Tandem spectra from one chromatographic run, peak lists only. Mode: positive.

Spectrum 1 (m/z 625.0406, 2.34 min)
393.971 : 0.029
415.974 : 0.020
455.989 : 0.026
475.994 : 0.029
477.989 : 0.057
540.006 : 0.144
541.011 : 0.020
558.017 : 0.046
622.029 : 1.000
623.032 : 0.204

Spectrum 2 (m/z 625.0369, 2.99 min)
393.972 : 0.035
413.977 : 0.020
415.974 : 0.022
455.987 : 0.020
475.995 : 0.032
477.990 : 0.053
540.006 : 0.122
541.010 : 0.022
558.016 : 0.042
622.029 : 1.000
623.032 : 0.201

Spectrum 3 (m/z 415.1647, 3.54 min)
123.043 : 0.022
153.025 : 0.021
171.033 : 0.042
189.043 : 0.052
201.040 : 0.020
209.049 : 0.246
210.052 : 0.032
227.059 : 0.720
228.064 : 0.046
245.070 : 1.000
246.072 : 0.113
263.080 : 0.865
264.083 : 0.102
281.089 : 0.035
415.162 : 0.058

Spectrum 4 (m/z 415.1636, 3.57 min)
100.077 : 0.027
123.042 : 0.033
153.023 : 0.070
165.025 : 0.036
171.035 : 0.135
175.074 : 0.028
189.044 : 0.083
209.049 : 0.136
209.078 : 0.045
210.052 : 0.029
211.078 : 0.031
215.064 : 0.031
223.093 : 0.036
227.058 : 0.565
228.062 : 0.083
245.069 : 1.000
246.071 : 0.135
255.120 : 0.033
263.081 : 0.829
264.082 : 0.068
281.088 : 0.043
333.174 : 0.030
413.220 : 0.054

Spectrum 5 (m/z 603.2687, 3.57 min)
227.058 : 0.216
244.978 : 0.034
245.068 : 0.382
246.070 : 0.045
251.088 : 0.039
263.081 : 0.704
264.080 : 0.063
267.123 : 0.037
271.109 : 0.035
329.162 : 0.040
341.160 : 0.039
359.122 : 0.038
391.091 : 0.042
396.143 : 0.052
413.180 : 0.056
415.163 : 1.000
416.170 : 0.193
417.168 : 0.058
419.158 : 0.071
433.173 : 0.088

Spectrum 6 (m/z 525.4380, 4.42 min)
97.068 : 0.097
114.093 : 0.079
136.072 : 0.055
139.007 : 0.060
157.019 : 0.052
181.083 : 0.071
199.181 : 0.180
209.080 : 0.079
211.093 : 0.054
216.204 : 0.056
239.091 : 0.054
267.121 : 0.076
311.154 : 0.056
466.364 : 0.225
467.367 : 0.065
522.304 : 0.059
522.347 : 0.055
523.350 : 0.060
525.434 : 1.000

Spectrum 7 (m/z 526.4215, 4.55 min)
86.098 : 0.037
107.083 : 0.028
114.092 : 0.058
136.063 : 0.023
137.063 : 0.029
140.139 : 0.033
179.080 : 0.024
197.078 : 0.025
199.115 : 0.023
199.179 : 0.137
209.077 : 0.079
223.092 : 0.038
237.115 : 0.043
265.111 : 0.035
283.114 : 0.028
293.177 : 0.027
293.212 : 0.025
311.110 : 0.024
325.157 : 0.030
331.081 : 0.116
332.084 : 0.028
339.139 : 0.023
465.201 : 0.023
467.388 : 0.105
468.391 : 0.024
524.405 : 0.089
526.417 : 1.000

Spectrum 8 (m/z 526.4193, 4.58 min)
114.092 : 0.057
123.041 : 0.058
137.057 : 0.021
140.142 : 0.037
149.057 : 0.025
177.088 : 0.025
179.102 : 0.021
199.181 : 0.118
209.078 : 0.041
221.079 : 0.036
265.104 : 0.040
267.117 : 0.034
279.123 : 0.024
331.080 : 0.166
364.144 : 0.021
413.335 : 0.023
467.387 : 0.068
468.382 : 0.055
524.263 : 0.024
524.405 : 0.043
526.419 : 1.000

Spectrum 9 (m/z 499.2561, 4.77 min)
105.068 : 0.038
123.039 : 0.083
123.079 : 0.052
137.057 : 0.083
179.066 : 0.072
181.082 : 0.068
195.061 : 0.037
197.078 : 0.080
209.079 : 0.050
213.079 : 0.061
220.069 : 0.038
221.113 : 0.052
231.090 : 0.044
235.139 : 0.048
237.110 : 0.072
251.091 : 0.060
253.140 : 0.046
267.123 : 0.042
269.104 : 0.358
287.116 : 0.825
288.113 : 0.066
305.127 : 1.000
306.127 : 0.080
323.136 : 0.093
404.278 : 0.057
441.219 : 0.040
497.272 : 0.052
499.260 : 0.105

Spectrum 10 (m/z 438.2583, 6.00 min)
81.069 : 0.035
95.085 : 0.067
101.060 : 0.037
109.099 : 0.057
123.079 : 0.069
139.002 : 0.037
155.011 : 0.050
169.081 : 0.033
173.093 : 0.032
179.108 : 0.041
181.084 : 0.053
187.148 : 0.041
193.082 : 0.068
197.072 : 0.041
205.078 : 0.044
223.200 : 0.041
227.067 : 0.033
237.099 : 0.033
249.108 : 0.037
265.104 : 0.031
266.244 : 0.069
267.263 : 0.033
268.261 : 0.129
297.238 : 0.288
298.241 : 0.059
299.256 : 1.000
300.260 : 0.130
379.165 : 0.031

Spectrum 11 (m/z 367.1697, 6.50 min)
91.052 : 0.054
109.068 : 0.086
121.062 : 0.063
123.041 : 0.108
123.079 : 0.142
137.057 : 0.052
193.082 : 0.058
209.076 : 0.078
306.083 : 0.080
309.083 : 0.079
311.049 : 0.095
313.071 : 0.109
334.086 : 0.072
335.082 : 0.063
337.068 : 1.000
338.075 : 0.233
351.094 : 0.081
351.180 : 0.054
352.094 : 0.282
365.268 : 0.055

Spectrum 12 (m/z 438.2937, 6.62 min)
84.078 : 0.090
95.045 : 0.066
95.084 : 0.075
121.100 : 0.050
123.042 : 0.095
163.070 : 0.075
187.145 : 0.063
195.099 : 0.051
210.081 : 0.050
217.121 : 0.080
235.122 : 0.053
237.108 : 0.089
266.283 : 1.000
267.284 : 0.298
284.294 : 0.321
285.297 : 0.113
307.147 : 0.050
349.194 : 0.053
364.252 : 0.085
420.286 : 0.064
438.294 : 0.072

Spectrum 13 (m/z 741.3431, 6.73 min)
107.083 : 0.043
123.041 : 0.149
123.081 : 0.091
137.056 : 0.056
159.064 : 0.046
179.070 : 0.047
191.061 : 0.046
193.086 : 0.061
194.083 : 0.053
197.074 : 0.088
209.078 : 0.062
223.094 : 0.091
237.106 : 0.096
247.201 : 0.051
265.105 : 0.060
291.231 : 0.044
293.138 : 0.046
295.148 : 0.046
311.145 : 0.054
353.156 : 0.050
369.186 : 0.056
383.158 : 0.057
385.199 : 0.047
422.240 : 0.067
425.210 : 0.063
449.135 : 0.045
459.218 : 0.045
741.339 : 1.000

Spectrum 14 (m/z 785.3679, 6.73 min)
123.042 : 0.036
123.080 : 0.056
133.087 : 0.030
137.056 : 0.059
157.015 : 0.037
165.052 : 0.032
179.068 : 0.030
181.081 : 0.057
195.095 : 0.037
197.076 : 0.078
209.079 : 0.078
256.058 : 0.030
295.150 : 0.060
311.133 : 0.035
313.131 : 0.032
327.177 : 0.031
367.130 : 0.040
367.206 : 0.032
371.167 : 0.037
385.177 : 0.037
421.225 : 0.034
425.206 : 0.032
443.227 : 0.034
453.201 : 0.031
467.233 : 0.030
479.246 : 0.030
749.941 : 0.030
785.369 : 1.000

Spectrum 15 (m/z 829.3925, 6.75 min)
123.041 : 0.067
137.056 : 0.029
165.090 : 0.048
195.098 : 0.064
197.076 : 0.029
209.074 : 0.076
211.093 : 0.046
237.101 : 0.037
265.071 : 0.030
271.119 : 0.024
283.112 : 0.022
309.158 : 0.037
311.144 : 0.025
343.169 : 0.025
357.155 : 0.023
367.172 : 0.024
397.189 : 0.025
400.213 : 0.022
409.224 : 0.023
413.218 : 0.023
455.221 : 0.022
467.205 : 0.024
513.233 : 0.028
829.394 : 1.000

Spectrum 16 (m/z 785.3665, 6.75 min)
123.041 : 0.032
137.055 : 0.054
138.063 : 0.033
139.074 : 0.041
155.069 : 0.047
169.081 : 0.031
181.082 : 0.069
189.041 : 0.037
193.085 : 0.050
195.098 : 0.036
197.076 : 0.077
211.094 : 0.043
221.111 : 0.042
223.093 : 0.047
235.125 : 0.031
237.105 : 0.039
239.088 : 0.034
265.099 : 0.031
269.134 : 0.057
279.149 : 0.034
293.133 : 0.036
293.165 : 0.036
295.111 : 0.036
421.215 : 0.032
425.218 : 0.052
501.251 : 0.039
783.453 : 0.035
785.370 : 1.000

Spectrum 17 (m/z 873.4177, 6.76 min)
123.039 : 0.029
181.083 : 0.071
195.097 : 0.031
197.079 : 0.036
209.077 : 0.036
223.093 : 0.031
237.104 : 0.038
251.124 : 0.065
253.100 : 0.030
267.122 : 0.029
281.042 : 0.027
291.229 : 0.039
293.130 : 0.035
381.178 : 0.029
411.194 : 0.035
439.182 : 0.036
459.218 : 0.030
473.237 : 0.028
501.270 : 0.031
871.428 : 0.032
871.489 : 0.027
873.420 : 1.000

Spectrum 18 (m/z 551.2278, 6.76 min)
89.058 : 0.047
99.043 : 0.070
121.062 : 0.049
123.039 : 0.071
123.080 : 0.063
133.084 : 0.041
137.057 : 0.056
161.097 : 0.049
195.101 : 0.042
197.078 : 0.072
203.140 : 0.049
221.115 : 0.046
223.092 : 0.045
251.123 : 0.041
254.149 : 0.047
255.119 : 0.054
323.145 : 0.048
325.161 : 0.053
448.242 : 0.043
493.244 : 0.042
507.809 : 0.044
520.260 : 0.041
521.250 : 0.059
523.231 : 0.075
523.272 : 0.074
549.320 : 0.101
549.357 : 0.067
551.225 : 1.000

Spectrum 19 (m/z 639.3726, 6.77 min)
123.040 : 0.163
133.084 : 0.065
137.058 : 0.050
144.075 : 0.085
166.086 : 0.053
177.086 : 0.056
177.111 : 0.057
179.067 : 0.047
179.107 : 0.061
181.081 : 0.071
207.096 : 0.078
209.077 : 0.069
237.109 : 0.057
255.118 : 0.064
265.101 : 0.048
283.111 : 0.046
311.146 : 0.046
339.180 : 0.047
341.160 : 0.060
393.214 : 0.056
407.200 : 0.085
451.221 : 0.045
495.251 : 0.072
610.353 : 0.054
637.300 : 0.054
637.345 : 0.120
637.697 : 0.051
639.370 : 1.000

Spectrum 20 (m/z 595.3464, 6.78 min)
89.060 : 0.094
101.060 : 0.059
113.060 : 0.055
121.063 : 0.086
123.039 : 0.174
133.084 : 0.178
139.005 : 0.058
144.073 : 0.096
147.082 : 0.062
165.091 : 0.083
177.113 : 0.144
181.080 : 0.066
193.081 : 0.075
197.084 : 0.062
207.099 : 0.068
235.130 : 0.085
237.105 : 0.089
249.107 : 0.055
253.094 : 0.076
254.144 : 0.058
255.120 : 0.066
269.129 : 0.065
351.170 : 0.063
407.200 : 0.080
495.247 : 0.069
593.324 : 0.128
593.666 : 0.094
595.342 : 1.000

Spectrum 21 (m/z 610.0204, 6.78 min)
89.060 : 0.116
99.045 : 0.046
121.063 : 0.070
121.100 : 0.050
123.041 : 0.164
133.084 : 0.071
139.073 : 0.076
165.089 : 0.105
175.026 : 0.069
181.085 : 0.050
193.084 : 0.059
197.079 : 0.059
209.078 : 0.049
221.078 : 0.073
221.115 : 0.071
233.072 : 0.051
237.107 : 0.060
253.104 : 0.050
295.152 : 0.067
307.130 : 0.048
309.127 : 0.049
407.201 : 0.064
496.253 : 0.047
573.837 : 0.053
607.382 : 0.074
608.011 : 0.062
608.347 : 0.137
610.015 : 1.000

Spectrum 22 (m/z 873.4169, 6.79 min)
123.044 : 0.048
133.084 : 0.099
137.056 : 0.086
144.078 : 0.047
166.088 : 0.047
177.110 : 0.083
180.107 : 0.058
181.080 : 0.060
193.080 : 0.120
197.075 : 0.052
211.097 : 0.046
234.123 : 0.048
237.109 : 0.096
239.132 : 0.047
253.101 : 0.059
267.119 : 0.054
269.134 : 0.111
277.168 : 0.052
291.227 : 0.047
295.151 : 0.063
323.144 : 0.053
399.198 : 0.046
411.212 : 0.052
441.199 : 0.073
455.214 : 0.055
459.216 : 0.052
837.508 : 0.052
873.418 : 1.000

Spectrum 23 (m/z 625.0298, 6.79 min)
393.969 : 0.024
413.973 : 0.020
455.981 : 0.031
475.991 : 0.037
477.986 : 0.050
540.001 : 0.130
541.005 : 0.022
558.010 : 0.041
622.023 : 1.000
623.025 : 0.211
625.025 : 0.037

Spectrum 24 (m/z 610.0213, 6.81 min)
89.062 : 0.034
121.066 : 0.025
123.041 : 0.066
124.081 : 0.036
133.087 : 0.043
137.055 : 0.032
146.093 : 0.037
163.072 : 0.026
165.053 : 0.026
177.111 : 0.055
188.100 : 0.025
211.090 : 0.029
247.204 : 0.037
265.107 : 0.024
267.125 : 0.027
331.172 : 0.023
407.202 : 0.047
451.226 : 0.072
495.253 : 0.043
573.341 : 0.031
573.840 : 0.035
580.666 : 0.032
581.009 : 0.045
581.336 : 0.049
581.649 : 0.028
608.010 : 0.049
608.354 : 0.103
610.020 : 1.000

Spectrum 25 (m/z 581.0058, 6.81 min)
89.058 : 0.104
102.068 : 0.044
121.064 : 0.125
123.040 : 0.068
124.081 : 0.056
133.085 : 0.143
144.073 : 0.102
146.089 : 0.038
163.070 : 0.049
165.053 : 0.039
165.089 : 0.088
177.109 : 0.161
181.083 : 0.043
193.084 : 0.045
247.200 : 0.042
291.230 : 0.063
333.160 : 0.035
407.197 : 0.100
451.223 : 0.105
452.235 : 0.053
495.254 : 0.072
539.258 : 0.044
539.295 : 0.038
551.654 : 0.061
578.667 : 0.116
579.000 : 0.128
579.331 : 0.091
581.004 : 1.000

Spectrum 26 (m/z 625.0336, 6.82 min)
393.968 : 0.033
413.976 : 0.021
415.972 : 0.023
455.984 : 0.028
475.993 : 0.034
477.988 : 0.057
540.004 : 0.134
558.015 : 0.047
622.025 : 1.000
623.029 : 0.194
625.029 : 0.052

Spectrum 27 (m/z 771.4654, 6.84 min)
87.046 : 0.009
89.059 : 0.032
102.068 : 0.009
121.064 : 0.016
124.081 : 0.013
133.087 : 0.068
137.058 : 0.010
146.095 : 0.009
147.081 : 0.009
163.073 : 0.009
165.090 : 0.019
166.091 : 0.014
177.114 : 0.033
188.104 : 0.010
211.094 : 0.010
221.139 : 0.011
237.112 : 0.012
247.206 : 0.036
248.213 : 0.013
291.230 : 0.015
292.237 : 0.010
407.203 : 0.011
727.431 : 0.017
727.927 : 0.018
728.425 : 0.019
768.451 : 0.012
768.962 : 0.016
771.462 : 1.000

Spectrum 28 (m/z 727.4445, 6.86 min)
87.045 : 0.009
89.062 : 0.019
102.069 : 0.012
121.067 : 0.017
123.043 : 0.007
124.082 : 0.016
133.087 : 0.041
144.078 : 0.007
147.082 : 0.010
165.091 : 0.010
166.091 : 0.009
177.114 : 0.027
181.085 : 0.009
221.142 : 0.007
247.206 : 0.025
267.123 : 0.007
291.234 : 0.034
363.180 : 0.007
407.211 : 0.011
451.234 : 0.008
495.255 : 0.008
683.419 : 0.008
683.915 : 0.006
724.436 : 0.010
724.931 : 0.013
725.389 : 0.006
725.450 : 0.007
727.441 : 1.000

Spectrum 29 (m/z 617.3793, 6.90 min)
89.060 : 0.023
125.994 : 0.014
133.088 : 0.044
177.113 : 0.015
195.101 : 0.016
232.923 : 0.014
247.206 : 0.013
287.957 : 0.017
289.947 : 0.018
290.933 : 0.014
291.234 : 0.013
291.942 : 0.014
331.957 : 0.046
333.952 : 0.015
351.962 : 0.018
373.966 : 0.014
393.975 : 0.068
395.968 : 0.018
413.982 : 0.043
415.976 : 0.025
451.233 : 0.021
455.990 : 0.063
457.984 : 0.018
476.003 : 0.062
477.997 : 0.096
540.012 : 0.252
558.025 : 0.082
617.374 : 1.000

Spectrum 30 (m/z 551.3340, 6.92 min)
89.061 : 0.040
99.046 : 0.025
121.066 : 0.048
123.043 : 0.029
124.083 : 0.040
133.088 : 0.020
137.059 : 0.030
139.076 : 0.027
165.092 : 0.019
177.111 : 0.024
195.099 : 0.024
247.211 : 0.035
263.163 : 0.024
307.152 : 0.026
325.164 : 0.022
381.192 : 0.021
451.233 : 0.023
495.254 : 0.027
522.242 : 0.022
523.272 : 0.065
525.292 : 0.035
535.280 : 0.025
536.270 : 0.024
548.322 : 0.023
548.362 : 0.027
549.325 : 0.054
549.643 : 0.029
551.334 : 1.000

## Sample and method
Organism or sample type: Ceratotherium simum simum
Acquired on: maXis
Study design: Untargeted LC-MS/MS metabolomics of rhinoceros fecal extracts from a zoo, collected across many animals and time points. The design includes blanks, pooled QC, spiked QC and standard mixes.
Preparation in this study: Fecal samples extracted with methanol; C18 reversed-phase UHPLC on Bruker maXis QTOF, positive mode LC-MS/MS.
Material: feces
Extract: methanol
Method: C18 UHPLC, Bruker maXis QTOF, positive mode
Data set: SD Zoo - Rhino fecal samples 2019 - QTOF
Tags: rhino, transition, fecal metabolome
Repository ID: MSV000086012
